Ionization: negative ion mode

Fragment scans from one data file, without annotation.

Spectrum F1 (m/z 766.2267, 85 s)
78.9586[91] 149.9095[78] 154.9885[77] 348.1458[86]
380.1830[95] 749.2538[100]

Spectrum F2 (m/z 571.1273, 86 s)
60.9650[6] 78.9589[57] 96.9694[100] 228.9748[6]
229.0114[27] 259.0234[9] 479.2823[6] 494.7321[7]

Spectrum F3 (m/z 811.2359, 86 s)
60.5399[76] 95.3444[87] 109.7253[100] 145.8658[95]
282.4977[87] 490.7453[98]

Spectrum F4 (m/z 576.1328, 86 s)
78.9589[41] 96.9696[100] 217.7493[5] 232.9015[6]
439.0847[9]

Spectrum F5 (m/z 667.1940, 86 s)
98.8903[90] 133.8682[96] 152.0998[88] 376.3629[100]

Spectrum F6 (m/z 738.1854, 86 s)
123.9978[73] 125.9830[72] 132.0540[81] 210.9426[77]
272.2516[100] 366.6543[80] 391.2405[79]

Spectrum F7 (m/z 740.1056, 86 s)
56.7671[26] 83.2161[29] 89.9990[25] 217.1160[100]
259.4640[30] 592.1239[27]

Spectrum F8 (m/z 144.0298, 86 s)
50.2775[69] 71.0091[75] 83.0658[100] 111.0832[85]

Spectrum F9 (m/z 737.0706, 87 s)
51.6172[20] 76.6611[23] 87.7677[18] 102.7761[21]
108.7690[18] 177.7516[24] 216.1706[100] 285.0535[21]
365.4611[22] 452.5091[22]

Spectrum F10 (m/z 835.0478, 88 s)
207.8023[70] 216.2577[100] 501.8331[66] 734.9424[79]

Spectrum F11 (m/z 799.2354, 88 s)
132.3685[81] 149.5727[81] 149.9350[98] 161.7790[86]
166.3836[80] 253.9458[100] 274.6403[85] 453.7991[89]

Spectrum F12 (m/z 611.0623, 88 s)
82.8782[30] 211.2590[31] 217.1107[59] 217.1340[100]
328.3030[32]

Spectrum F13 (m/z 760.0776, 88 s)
59.0180[90] 66.0890[80] 262.8950[89] 433.9783[85]
513.4922[100]

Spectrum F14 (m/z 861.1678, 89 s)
64.0806[22] 69.7504[20] 97.5255[19] 129.5318[22]
217.0870[100] 367.9152[22]

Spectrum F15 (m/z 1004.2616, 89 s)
131.1197[19] 158.8012[19] 215.9930[100] 390.8421[20]

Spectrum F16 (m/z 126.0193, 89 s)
50.1304[7] 65.3322[7] 74.0064[7] 82.0297[100]
121.3344[7]

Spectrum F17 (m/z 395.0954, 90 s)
78.9589[48] 96.9694[100]

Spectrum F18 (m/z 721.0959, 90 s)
60.3175[17] 60.8735[17] 215.9968[100] 225.6644[20]
253.3317[20] 327.2202[19]

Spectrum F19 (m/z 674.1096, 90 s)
59.7945[26] 71.5878[22] 133.6417[24] 216.7125[100]
238.3817[23] 392.2205[24]

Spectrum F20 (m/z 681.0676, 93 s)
52.9273[16] 150.8253[18] 153.9966[17] 161.0108[17]
216.0348[100] 294.9894[19] 311.0443[23] 347.6519[19]
349.0076[23]

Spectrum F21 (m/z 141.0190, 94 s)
53.6272[98] 60.6408[95] 71.1801[100] 75.8594[87]

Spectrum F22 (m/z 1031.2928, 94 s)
112.0208[16] 188.7825[18] 199.8559[17] 216.1920[100]
236.0662[18] 241.8073[17] 250.8622[16] 312.9592[17]
319.3792[23] 329.0856[18] 335.2610[23] 336.7563[24]
439.3835[22] 451.0046[19] 463.2274[21] 466.0158[17]
476.2079[23] 527.1273[26] 703.9023[24] 736.2593[23]
746.5621[28] 803.3412[27]

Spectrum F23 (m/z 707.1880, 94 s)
71.0460[19] 113.8650[16] 173.9783[17] 215.9394[100]
304.9421[17] 325.0778[19] 423.9945[20] 574.0348[21]

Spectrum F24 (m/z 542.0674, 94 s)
71.9792[20] 78.9587[19] 96.9599[87] 203.0191[100]
440.2322[21]

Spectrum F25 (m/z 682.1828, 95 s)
58.0249[73] 95.9470[100] 103.9008[75] 125.1415[78]
142.9134[78] 152.9475[91] 170.1766[88] 267.0086[83]
306.6868[92] 342.3723[80]

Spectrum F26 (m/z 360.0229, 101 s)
83.3972[3] 96.9600[100] 217.3354[10] 240.2622[4]
300.1507[4]

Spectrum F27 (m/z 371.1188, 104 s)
59.0138[97] 71.0139[43] 72.9933[13] 78.9592[22]
85.0295[33] 87.0086[11] 89.0244[48] 101.0244[26]
113.0246[23] 119.0348[27] 129.0192[36] 137.0237[12]
159.0295[12] 348.6554[10] 371.1211[100]

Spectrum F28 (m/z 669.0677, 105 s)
63.9115[25] 67.8867[27] 163.1045[29] 167.2139[29]
216.2272[100] 216.2529[84] 279.3321[30] 413.8094[30]
581.7006[31]

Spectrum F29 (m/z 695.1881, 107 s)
174.9151[87] 178.1386[88] 209.0291[96] 575.7728[100]

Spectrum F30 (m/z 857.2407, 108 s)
75.0066[17] 216.0022[100] 369.3436[18] 549.2700[18]
649.2696[18] 836.2469[21]
